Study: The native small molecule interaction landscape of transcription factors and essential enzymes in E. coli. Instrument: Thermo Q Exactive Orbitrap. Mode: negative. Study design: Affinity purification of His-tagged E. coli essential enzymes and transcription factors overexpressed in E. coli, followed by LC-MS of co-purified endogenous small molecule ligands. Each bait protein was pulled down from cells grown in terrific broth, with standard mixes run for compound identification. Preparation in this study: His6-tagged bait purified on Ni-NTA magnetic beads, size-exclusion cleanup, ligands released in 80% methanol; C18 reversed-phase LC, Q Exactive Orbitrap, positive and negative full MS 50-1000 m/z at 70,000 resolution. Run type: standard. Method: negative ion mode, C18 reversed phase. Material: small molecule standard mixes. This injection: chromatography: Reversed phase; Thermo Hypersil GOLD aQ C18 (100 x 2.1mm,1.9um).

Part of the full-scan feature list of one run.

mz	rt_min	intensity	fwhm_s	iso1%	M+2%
296.093	3.23	6.2e4	4	-	-
170.064	3.23	5.0e4	4	-	-
460.836	3.23	4.2e4	87	-	-
255.124	3.23	3.3e4	59	-	-
400.852	3.23	2.9e4	69	-	-
510.800	3.23	2.6e4	41	-	-
494.841	3.23	1.8e4	20	-	-
185.154	3.23	1.8e4	88	-	-
508.804	3.23	1.7e4	7	-	-
348.871	3.25	2.7e4	54	-	-
708.735	3.25	2.7e4	27	-	-
216.606	3.25	2.6e4	18	-	-
317.056	3.25	2.5e4	18	-	-
418.875	3.25	2.3e4	18	-	-
320.889	3.25	1.9e4	51	-	-
408.892	3.25	1.7e4	9	-	-
308.913	3.27	1.1e5	78	-	-
187.097	3.27	8.8e4	10	-	-
600.779	3.27	2.5e4	29	-	-
548.818	3.27	2.2e4	25	-	-
214.948	3.27	2.0e4	21	-	-
422.839	3.29	7.3e4	90	-	-
340.884	3.29	7.0e4	92	-	-
320.930	3.29	7.0e4	76	-	-
578.776	3.29	5.9e4	91	-	-
360.889	3.29	3.6e4	83	-	-
326.886	3.29	3.2e4	80	-	-
540.793	3.29	2.4e4	24	-	-
347.171	3.29	2.3e4	15	-	-
466.845	3.29	2.0e4	50	-	-
476.813	3.30	1.0e5	103	-	-
504.808	3.30	6.6e4	91	-	-
164.953	3.30	3.6e4	80	-	-
408.858	3.30	3.6e4	38	-	-
432.838	3.30	2.7e4	32	-	-
596.749	3.30	2.2e4	37	-	-
465.234	3.30	2.1e4	6	-	-
654.719	3.30	1.8e4	16	-	-
339.164	3.32	7.3e4	10	-	-
478.811	3.32	5.2e4	74	-	-
163.059	3.32	4.0e4	40	-	-
484.837	3.32	2.7e4	10	-	-
680.739	3.32	2.2e4	8	-	-
349.927	3.32	2.0e4	25	-	-
230.082	3.34	1.0e5	7	-	-
214.144	3.34	8.2e4	6	-	-
203.017	3.34	5.7e4	10	-	-
436.855	3.34	4.0e4	78	-	-
281.122	3.34	4.0e4	10	-	-
594.753	3.34	3.6e4	74	-	-
461.219	3.34	3.1e4	6	-	-
260.922	3.34	2.3e4	36	-	-
253.145	3.34	1.8e4	6	-	-
197.942	3.34	1.6e4	6	-	-
373.166	3.36	1.0e5	5	-	-
291.124	3.36	5.4e4	8	-	-
186.092	3.36	4.8e4	7	-	-
338.903	3.36	4.1e4	92	-	-
233.947	3.36	2.8e4	104	-	-
341.161	3.36	1.8e4	13	-	-
178.932	3.37	7.2e4	129	-	-
243.124	3.37	6.0e4	16	-	-
241.087	3.37	5.5e4	4	-	-
536.801	3.37	2.6e4	52	-	-
249.153	3.39	5.2e4	10	-	-
310.909	3.39	4.5e4	92	-	-
245.034	3.39	4.2e4	9	-	-
236.923	3.39	2.6e4	95	-	-
294.946	3.39	2.0e4	30	-	-
405.213	3.39	2.0e4	6	-	-
239.129	3.41	3.8e4	25	-	-
245.139	3.41	2.5e4	15	-	-
264.919	3.41	2.2e4	51	-	-
233.154	3.41	2.0e4	12	-	-
244.043	3.43	9.0e4	6	-	-
226.051	3.43	5.4e4	4	-	-
647.919	3.43	3.3e4	5	-	-
389.182	3.43	2.6e4	11	-	-
213.185	3.43	2.2e4	30	-	-
171.138	3.43	1.7e4	15	-	-
400.020	3.44	1.1e5	7	30	72
545.955	3.44	1.1e5	6	-	-
443.129	3.44	9.8e4	4	-	-
336.022	3.44	9.7e4	7	-	-
489.134	3.44	9.4e4	4	-	-
374.023	3.44	9.0e4	7	-	-
372.025	3.44	8.6e4	6	-	-
346.028	3.44	8.1e4	6	-	-
446.025	3.44	7.8e4	6	-	-
489.965	3.44	7.6e4	6	-	-
276.011	3.44	7.3e4	7	-	-
156.081	3.44	6.8e4	7	-	-
229.050	3.44	6.7e4	11	-	-
432.193	3.44	5.9e4	5	-	-
242.067	3.44	5.6e4	7	-	-
290.033	3.44	5.1e4	5	-	-
501.983	3.44	5.1e4	5	-	-
270.074	3.44	4.9e4	6	-	-
529.977	3.44	4.7e4	6	-	-
350.038	3.44	4.7e4	6	-	-
549.932	3.44	4.5e4	7	-	-
591.961	3.44	4.5e4	6	-	-
461.971	3.44	4.3e4	7	-	-
224.069	3.44	4.1e4	7	-	-
515.944	3.44	4.0e4	5	-	-
344.030	3.44	3.9e4	5	-	-
521.937	3.44	3.6e4	5	-	-
577.927	3.44	3.4e4	5	-	-
360.044	3.44	3.4e4	7	-	-
366.050	3.44	3.3e4	5	-	-
473.988	3.44	3.3e4	5	-	-
491.961	3.44	3.1e4	6	-	-
331.176	3.44	3.0e4	65	-	-
554.793	3.46	2.8e4	65	-	-
206.986	3.46	2.2e4	43	-	-
519.956	3.46	2.1e4	4	-	-
284.268	3.48	2.0e4	11	-	-
232.098	3.49	4.3e4	4	-	-
354.880	3.49	3.0e4	72	-	-
499.938	3.49	2.8e4	8	-	-
490.846	3.51	5.6e4	93	-	-
564.797	3.51	4.5e4	68	-	-
271.155	3.51	3.8e4	44	-	-
353.179	3.51	3.6e4	10	-	-
408.859	3.51	2.7e4	12	-	-
696.718	3.51	2.4e4	7	-	-
538.764	3.51	2.3e4	10	-	-
320.889	3.51	2.3e4	22	-	-
284.926	3.51	2.2e4	10	-	-
450.834	3.53	1.0e5	92	-	-
282.948	3.53	9.0e4	16	-	-
452.831	3.53	6.6e4	94	-	-
382.875	3.53	5.7e4	88	-	-
218.986	3.53	5.4e4	16	-	-
173.117	3.53	5.3e4	8	-	-
211.024	3.53	3.9e4	10	-	-
331.046	3.53	3.7e4	4	-	-
477.814	3.53	3.3e4	52	-	-
438.817	3.53	3.3e4	90	-	-
566.758	3.53	3.2e4	64	-	-
416.860	3.53	3.2e4	79	-	-
564.814	3.53	2.9e4	58	-	-
269.139	3.53	2.8e4	28	-	-
328.131	3.53	2.5e4	19	-	-
398.870	3.53	2.1e4	6	-	-
176.956	3.53	2.1e4	9	-	-
492.791	3.55	1.1e5	112	-	-
241.144	3.55	1.1e5	10	-	-
192.970	3.55	7.2e4	68	-	-
454.845	3.55	6.7e4	95	-	-
322.928	3.55	6.2e4	70	-	-
464.849	3.55	5.2e4	77	-	-
428.846	3.55	5.0e4	66	-	-
294.934	3.55	4.1e4	64	-	-
447.224	3.55	3.8e4	31	-	-
360.870	3.55	3.5e4	90	-	-
225.937	3.55	3.1e4	123	-	-
424.855	3.55	3.1e4	56	-	-
266.932	3.55	2.5e4	11	-	-
340.858	3.55	2.5e4	13	-	-
414.867	3.55	2.5e4	5	-	-
204.987	3.55	2.4e4	46	-	-
194.930	3.55	2.3e4	16	-	-
512.798	3.55	2.2e4	51	-	-
339.919	3.55	2.1e4	8	-	-
281.139	3.55	2.0e4	7	-	-
393.901	3.55	1.8e4	10	-	-
435.224	3.55	1.7e4	6	-	-
366.881	3.56	7.3e4	114	-	-
395.161	3.56	6.0e4	4	-	-
266.917	3.56	5.7e4	95	-	-
510.800	3.56	2.6e4	23	-	-
157.086	3.56	2.0e4	13	-	-
462.851	3.58	4.3e4	90	-	-
426.849	3.58	3.8e4	101	-	-
355.176	3.58	3.3e4	44	-	-
222.899	3.58	2.0e4	12	-	-
187.133	3.60	7.1e4	9	-	-
303.051	3.60	4.8e4	7	-	-
434.857	3.60	3.2e4	62	-	-
518.822	3.60	2.5e4	24	-	-
538.815	3.60	2.5e4	17	-	-
231.114	3.60	2.5e4	4	-	-
283.137	3.60	2.2e4	6	-	-
426.865	3.60	1.9e4	15	-	-
680.743	3.60	1.7e4	7	-	-
218.967	3.62	1.0e5	95	-	-
412.850	3.62	4.7e4	97	-	-
496.803	3.62	3.9e4	64	-	-
524.801	3.62	3.7e4	65	-	-
196.979	3.62	2.9e4	72	-	-
578.831	3.62	2.7e4	24	-	-
375.202	3.62	2.4e4	14	-	-
385.129	3.62	2.1e4	18	-	-
385.187	3.62	2.0e4	33	-	-
355.195	3.63	1.1e5	10	20	-
212.075	3.63	9.5e4	5	-	-
232.983	3.63	5.5e4	87	-	-
197.060	3.65	5.1e4	8	-	-
431.228	3.65	5.1e4	57	-	-
